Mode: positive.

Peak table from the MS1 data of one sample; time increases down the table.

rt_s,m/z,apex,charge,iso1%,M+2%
880,388.143,2.6e1,-,-,-
880,589.251,1.9e1,-,-,-
880,449.267,6.3e1,-,-,-
880,737.386,5.9e1,-,-,-
880,738.405,4.4e1,-,-,-
880,740.502,4.1e1,-,-,-
880,624.329,3.4e1,-,-,-
880,542.205,3.2e1,-,-,-
880,383.696,2.6e1,-,-,-
880,780.278,1.9e1,-,-,-
881,547.409,5.3e1,-,-,-
881,682.382,3.8e1,-,-,-
881,601.426,3.1e1,-,-,-
881,536.521,1.9e1,-,-,-
881,615.418,6.3e1,-,-,-
881,625.335,4.3e1,-,-,-
881,600.422,4.0e1,-,-,-
881,382.190,2.5e1,-,-,-
881,741.519,1.6e1,-,-,-
882,383.189,7.4e1,-,-,-
882,599.419,5.6e1,-,-,-
882,243.893,4.2e1,-,-,-
882,384.193,3.8e1,2,66,-
882,271.098,3.8e1,-,-,-
882,186.978,3.8e1,-,-,-
882,811.388,3.4e1,-,-,-
882,241.893,3.4e1,-,-,-
882,548.396,2.2e1,-,-,-
882,624.828,1.9e1,-,-,-
882,765.384,1.6e1,-,-,-
882,449.277,4.7e1,-,-,-
882,269.181,2.6e1,-,-,-
882,649.414,2.5e1,-,-,-
882,532.499,1.8e1,-,-,-
883,314.286,6.6e1,-,-,-
883,542.211,3.4e1,-,-,-
883,431.231,3.4e1,-,-,-
883,578.576,1.9e1,-,-,-
883,520.494,1.8e1,-,-,-
883,534.505,1.6e1,-,-,-
